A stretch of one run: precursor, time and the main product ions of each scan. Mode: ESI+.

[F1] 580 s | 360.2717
116.986 2
118.020 2
118.972 3
150.032 2
162.034 4
163.045 3
171.009 3
202.005 2
203.107 2
237.135 2
259.204 2
312.698 3
360.271 100

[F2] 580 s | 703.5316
177.089 83
178.092 10
193.121 12
194.123 9
232.170 8
260.191 8
265.178 100
266.181 15
271.238 8
289.161 9
324.147 9
337.234 75
338.237 8
359.035 8
425.320 18
575.393 10
594.392 15
703.528 8

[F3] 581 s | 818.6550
147.070 14
181.128 12
251.165 12
262.145 13
306.133 22
320.323 13
352.134 15
394.105 14
483.291 15
487.312 13
562.391 12
594.399 14
595.405 16
603.521 18
605.546 12
706.512 39
816.570 14
818.649 100

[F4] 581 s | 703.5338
96.078 11
117.090 11
177.087 100
184.077 20
189.141 10
194.124 16
265.176 44
283.013 12
301.063 12
316.190 15
337.237 47
338.240 11
372.266 11
409.302 10
425.316 17
492.321 13
594.397 12
594.432 11

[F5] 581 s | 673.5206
177.087 100
178.088 19
193.119 35
249.146 6
265.178 26
266.183 7
313.274 4
337.235 48
338.233 11
409.295 4
425.324 14
497.381 16
498.385 7
669.963 4

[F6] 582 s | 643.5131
175.147 3
177.088 100
193.119 37
194.118 7
209.153 5
337.235 49
338.241 4
353.273 5
497.382 21
498.389 5

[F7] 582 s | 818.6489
116.054 7
117.073 8
334.131 7
337.182 7
408.316 6
428.171 7
467.112 7
519.373 8
550.431 7
576.409 7
594.409 13
606.119 8
606.559 9
706.526 16
707.511 12
739.521 6
816.588 8
818.653 100

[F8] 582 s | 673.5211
134.120 7
155.008 8
177.036 6
177.086 100
178.087 17
189.077 7
193.119 53
251.190 6
261.120 6
265.176 41
337.231 48
338.236 7
353.275 11
425.342 6
426.323 6
497.386 16
575.494 7
668.603 9

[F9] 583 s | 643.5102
177.087 100
178.091 11
179.097 4
193.119 53
194.120 9
209.153 8
210.159 3
337.234 52
338.230 11
353.261 7
497.375 21
498.371 7

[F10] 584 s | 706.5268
109.067 13
115.974 13
184.096 19
185.098 12
207.065 12
290.209 13
306.142 21
327.098 16
390.177 11
436.265 12
438.292 12
492.331 15
550.412 18
594.408 59
623.030 13
702.527 12
703.518 19
706.531 100

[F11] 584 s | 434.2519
141.959 10
166.983 7
167.992 100
168.998 5
194.016 5
221.086 10
230.027 7
231.902 8
254.236 7
295.125 4
317.047 7
321.076 9
351.157 9
377.141 5
387.986 6
434.256 73

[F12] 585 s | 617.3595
219.174 100
220.174 29
221.185 12
259.042 8
259.170 10
289.128 8
307.136 8
317.082 9
333.113 20
333.143 7
335.097 8
336.119 7
351.123 41
475.184 8
476.273 9
477.998 14
540.002 16
558.013 7

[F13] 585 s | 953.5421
163.111 32
205.122 15
415.179 34
473.242 10
527.297 10
563.225 100
564.224 43
565.233 12
566.261 9
619.290 78
620.286 20
675.353 58
676.352 23
711.274 12
729.301 14
730.390 10
731.415 30
732.422 13

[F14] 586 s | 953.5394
147.081 12
163.111 20
205.124 14
416.181 13
471.235 12
563.230 100
564.242 45
619.294 68
620.299 37
675.342 17
675.376 14
676.355 14
677.353 16
729.288 24
731.424 58
732.415 33
767.355 15
879.449 14

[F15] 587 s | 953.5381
107.050 14
150.068 14
163.109 14
205.122 18
471.230 26
563.226 100
564.233 56
584.454 11
619.287 93
620.285 27
675.356 71
676.346 26
677.379 12
712.233 12
729.288 15
730.307 12
731.413 36
732.413 32

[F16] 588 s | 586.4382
282.159 3
286.152 4
329.958 4
342.222 3
351.948 4
362.187 6
418.252 47
419.281 4
474.309 100
475.313 35
475.994 5
476.314 3
530.376 36
531.376 10
558.006 12
586.439 9

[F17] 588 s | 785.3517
107.051 35
146.071 17
147.079 13
159.081 37
164.107 35
184.074 100
205.128 14
217.124 13
219.172 26
307.148 13
355.074 16
415.172 28
457.175 22
522.357 14
563.229 58
564.238 34
619.287 58
620.293 23

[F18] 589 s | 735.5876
163.111 13
184.073 7
191.145 9
248.147 8
251.139 25
263.121 8
279.131 22
297.145 8
363.252 7
391.262 100
392.266 8
409.264 13
521.396 23
570.308 9
583.365 7
651.525 9
652.533 10
735.592 13

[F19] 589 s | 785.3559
107.046 26
159.081 12
163.108 13
184.074 100
185.075 28
186.077 12
219.176 16
355.068 12
377.273 15
391.251 11
397.177 12
415.185 28
563.224 33
564.180 12
564.224 13
619.290 32
620.297 15
783.855 12

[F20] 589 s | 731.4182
108.053 15
149.059 24
163.112 100
164.115 19
184.075 32
205.117 22
213.091 14
235.245 13
251.145 16
279.134 13
288.164 17
334.211 17
340.284 16
415.169 24
546.389 20
562.299 15
563.232 20
569.314 15

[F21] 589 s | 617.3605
219.175 100
220.174 14
261.188 5
264.163 6
291.106 6
333.120 20
335.089 7
336.112 9
349.128 5
351.118 14
475.165 5
477.277 7
477.990 7
493.180 6
540.008 15
558.029 6
569.303 13
617.365 8

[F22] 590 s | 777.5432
134.103 11
147.070 14
179.075 10
184.074 15
225.220 10
258.102 12
267.088 37
268.090 11
285.098 23
391.271 10
605.405 9
665.418 13
717.525 16
719.515 13
735.549 10
775.448 11
775.534 22
777.545 100

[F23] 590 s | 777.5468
184.071 9
205.102 11
223.063 9
239.092 17
249.071 11
249.103 10
267.087 61
285.099 9
327.075 14
340.290 11
438.290 9
606.422 9
717.524 12
719.502 21
720.539 11
775.524 38
775.587 10
777.545 100

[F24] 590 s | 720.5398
125.086 11
139.117 10
225.088 8
234.143 9
246.227 9
341.169 8
392.257 10
392.282 11
452.296 23
453.212 9
453.301 9
548.396 8
564.430 12
593.372 9
608.416 31
612.820 9
717.506 9
720.548 100

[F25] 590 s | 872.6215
101.071 9
127.054 8
244.190 5
254.995 5
258.038 5
265.991 6
275.131 7
282.053 7
348.227 5
362.161 7
363.184 5
395.189 7
491.767 6
582.426 5
812.616 11
813.619 13
870.609 5
872.623 100

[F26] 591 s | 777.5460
102.056 13
184.076 24
229.153 13
258.099 11
267.085 58
281.048 11
282.095 12
285.096 41
453.233 13
562.490 21
635.875 11
717.562 11
718.553 12
719.519 22
720.521 21
775.545 38
775.616 15
777.551 100

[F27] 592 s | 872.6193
215.142 6
288.167 5
290.177 9
300.157 6
316.163 6
333.116 4
334.165 4
344.125 4
359.211 6
362.159 12
402.273 7
588.339 5
700.475 5
701.487 7
812.593 17
813.599 11
870.594 16
872.613 100

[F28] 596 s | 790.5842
109.099 14
159.035 12
184.073 15
217.146 10
219.168 10
228.043 10
348.169 16
356.075 10
362.190 10
376.166 13
566.425 13
575.502 51
575.554 14
576.507 49
679.447 27
786.606 12
787.606 30
790.579 100

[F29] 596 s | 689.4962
137.107 34
252.105 25
253.078 25
255.204 27
282.053 25
309.139 22
347.158 21
353.128 28
388.371 43
409.168 22
465.263 53
511.331 18
519.277 22
548.933 19
575.498 26
577.369 100
578.334 24
578.389 39

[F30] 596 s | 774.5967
184.075 28
219.177 72
225.043 20
226.042 21
265.077 31
343.067 23
511.296 19
511.355 100
512.365 71
513.353 22
554.648 19
555.438 25
556.415 28
571.411 24
717.521 28
771.530 29
772.562 23
774.597 70

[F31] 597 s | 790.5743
116.068 18
184.072 14
287.204 15
290.116 15
305.223 20
383.013 13
397.023 13
465.250 20
548.412 14
575.504 100
576.503 35
577.523 13
664.313 13
678.432 14
786.496 14
786.590 36
787.578 67
788.591 31

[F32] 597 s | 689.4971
167.068 2
171.113 3
200.023 2
234.781 2
378.120 2
412.167 2
418.330 2
465.222 3
465.246 3
465.286 2
466.249 2
531.541 2
560.545 3
577.252 2
577.373 33
578.369 12
579.420 2
689.499 100

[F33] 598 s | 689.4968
156.983 3
171.125 3
187.121 3
212.155 3
247.021 2
265.080 3
447.286 3
465.203 4
465.248 10
466.243 3
466.403 3
558.056 2
577.372 39
578.381 6
579.378 4
579.403 4
687.671 2
689.504 100

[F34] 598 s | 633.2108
100.105 15
116.975 11
187.113 19
201.159 12
203.089 14
215.163 11
229.164 15
246.138 14
326.104 11
354.095 23
355.103 21
396.131 12
438.232 14
466.221 100
467.231 12
586.431 15
631.584 18
633.201 28

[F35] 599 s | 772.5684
170.989 10
184.074 37
222.162 10
265.138 10
282.221 10
307.191 10
322.209 15
335.220 39
336.218 23
378.288 11
391.282 41
392.283 10
397.215 9
481.334 10
575.418 18
575.452 13
660.442 14
772.578 100

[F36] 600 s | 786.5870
95.086 3
116.069 7
119.095 3
133.076 3
163.149 4
184.072 22
239.234 3
263.237 8
450.209 3
504.243 5
562.330 4
563.371 3
575.503 73
576.504 14
674.453 11
675.456 5
784.565 20
786.583 100

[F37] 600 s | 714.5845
121.100 21
141.056 19
149.063 17
158.986 24
162.024 19
169.053 43
197.076 44
221.040 39
239.054 32
241.073 100
297.129 37
314.312 21
315.146 24
351.192 24
392.250 19
575.507 28
576.497 29
712.265 20

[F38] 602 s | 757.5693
164.009 4
184.070 5
305.194 2
376.245 3
420.226 2
431.248 9
432.238 3
477.305 3
515.389 8
527.341 3
543.371 4
544.365 4
621.507 2
645.440 13
646.442 5
694.506 2
754.523 2
757.566 100

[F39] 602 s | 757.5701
162.106 3
173.084 2
184.075 8
224.120 2
388.247 3
420.169 3
431.257 5
432.227 6
515.386 6
516.314 2
516.383 4
533.322 6
543.384 2
561.384 3
645.443 19
646.444 6
691.512 4
757.564 100

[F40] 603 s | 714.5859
119.955 15
167.071 14
169.051 34
170.049 20
195.067 18
221.043 58
223.071 17
239.056 100
241.070 87
244.121 14
257.074 14
297.131 24
407.241 14
433.301 16
573.499 31
575.506 22
711.465 17
712.561 19

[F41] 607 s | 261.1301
119.971 8
145.084 11
161.124 8
174.862 11
176.101 10
183.091 8
187.123 14
205.881 11
215.891 10
217.126 16
222.867 12
228.890 10
259.122 5
261.129 100

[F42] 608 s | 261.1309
134.098 22
150.068 14
169.985 7
176.854 20
184.101 19
192.113 9
205.170 13
214.218 14
217.864 17
232.064 13
258.897 5
261.132 100

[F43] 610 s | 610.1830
147.063 17
149.043 38
167.055 14
221.083 52
223.088 18
239.096 44
266.999 40
267.997 14
281.052 24
285.008 59
299.064 40
300.063 21
301.062 15
355.072 100
356.072 40
357.072 17
400.983 24
418.991 17

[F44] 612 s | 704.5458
190.124 50
245.118 29
263.128 12
276.158 20
286.144 94
287.156 15
304.155 88
322.165 100
350.162 47
351.166 22
388.283 26
416.278 12
434.295 55
435.296 24
462.284 56
463.285 22
546.424 18
704.536 58

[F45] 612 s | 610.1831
147.064 22
149.045 28
167.051 20
172.982 18
239.094 72
267.000 40
281.050 38
285.005 43
299.059 63
341.021 30
355.068 100
356.074 23
357.073 47
358.087 16
400.983 39
415.030 25
416.038 19
440.206 17

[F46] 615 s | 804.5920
151.111 9
248.243 12
263.247 10
295.114 9
370.076 11
502.412 10
503.080 9
523.220 12
575.488 9
575.553 10
589.567 8
590.576 10
599.527 10
604.467 11
661.388 8
693.468 10
745.464 14
804.597 100

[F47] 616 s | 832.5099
105.069 7
153.099 6
236.032 15
258.015 8
398.186 7
415.201 8
415.221 11
439.233 13
500.357 6
505.343 7
552.272 6
555.290 6
576.261 13
591.056 6
723.883 7
830.575 9
830.607 10
832.502 100

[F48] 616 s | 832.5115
138.051 11
157.076 9
170.088 13
179.052 10
258.011 17
297.288 11
402.277 9
415.229 18
439.207 13
530.284 14
531.290 9
552.280 10
554.267 9
575.505 8
575.546 12
576.266 26
721.473 11
832.505 100

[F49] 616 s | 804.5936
146.982 13
169.103 9
225.045 10
236.025 8
243.090 8
371.125 9
604.456 8
619.464 9
621.385 9
623.500 9
677.428 10
691.436 17
719.354 8
745.473 9
801.836 8
802.615 8
802.862 10
804.586 100

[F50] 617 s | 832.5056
145.101 8
228.084 7
236.027 13
401.278 7
415.218 10
439.225 18
479.063 8
552.264 7
575.494 8
576.278 11
577.284 10
674.459 9
719.452 8
721.478 13
829.613 27
829.757 7
830.601 15
832.505 100

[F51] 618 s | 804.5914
215.023 13
325.269 15
552.351 15
597.485 20
599.497 29
619.466 15
621.480 31
649.522 13
661.956 14
693.399 14
693.473 16
694.476 16
745.476 15
749.243 21
802.022 19
802.630 15
802.858 20
804.594 100

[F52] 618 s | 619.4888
229.921 7
267.948 8
274.934 6
289.950 6
331.954 8
351.958 9
393.920 6
393.967 22
413.974 21
415.974 18
457.995 6
475.989 22
477.989 22
540.004 100
558.020 27
559.015 8
617.480 9
619.489 30

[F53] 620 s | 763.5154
100.107 11
101.072 100
102.069 6
102.105 8
102.124 12
120.967 13
164.010 13
431.292 6
552.335 6
599.511 12
607.236 7
607.385 6
662.305 7
663.455 7
664.326 25
664.383 7
665.315 14
719.455 12

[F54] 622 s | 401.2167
147.118 6
191.140 6
232.052 6
246.087 5
249.090 6
252.963 5
264.109 6
276.093 9
298.980 6
319.996 7
325.146 15
344.663 11
345.166 8
352.676 100
353.182 32
353.676 26
354.179 24
369.011 6

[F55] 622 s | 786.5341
123.092 14
124.086 100
125.083 40
184.075 13
263.242 8
495.265 20
496.262 11
551.269 8
551.326 58
551.462 7
552.326 22
575.501 45
576.507 6
607.386 37
608.396 7
663.449 16
664.453 6
784.490 14

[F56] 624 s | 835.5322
138.059 12
146.987 10
173.079 100
174.079 25
236.028 95
265.258 13
283.001 11
415.218 9
576.254 10
600.503 14
602.505 12
623.492 11
637.301 10
685.431 9
832.092 10
832.427 11
832.502 27
833.513 22

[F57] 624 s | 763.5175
97.075 5
100.073 6
101.069 100
120.969 7
138.131 7
164.010 36
362.342 9
439.205 6
552.190 5
577.515 7
599.498 13
600.504 7
607.268 5
621.467 22
622.473 7
664.318 7
759.656 6
761.491 6

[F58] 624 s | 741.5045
126.047 14
148.005 11
153.123 10
264.247 9
306.266 8
408.327 8
430.335 12
485.352 9
520.275 8
599.502 45
600.503 16
601.525 10
603.504 11
653.492 9
685.448 15
739.386 9
739.797 10
741.502 100

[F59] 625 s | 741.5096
123.115 10
136.124 8
223.092 8
234.158 7
237.009 7
239.142 7
263.234 12
337.271 7
577.547 7
599.469 9
599.506 20
600.500 16
601.491 9
603.405 9
615.458 8
655.951 9
685.429 19
741.507 100

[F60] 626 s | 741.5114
123.114 5
151.148 4
155.065 4
175.147 5
210.002 4
239.248 4
263.012 5
263.234 4
264.229 4
306.279 6
375.002 4
416.314 5
563.364 5
599.500 20
600.501 7
603.446 4
661.456 4
741.505 100

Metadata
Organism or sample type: Trachymyrmex septentrionalis fungus garden (with Leucoagaricus fungus)
MS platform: maXis
Method: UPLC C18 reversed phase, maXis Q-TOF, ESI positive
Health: healthy
Latitude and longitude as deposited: 33.08 N, 81.77 W
Material: fungus garden
Extract: dichloromethane-methanol 2:1
Setting: Georgia (colony collection site)
Data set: Fungus-growing T. septentrionalis Gardens Extracts LC-MS/MS
Tags: Trachymyrmex septentrionalis
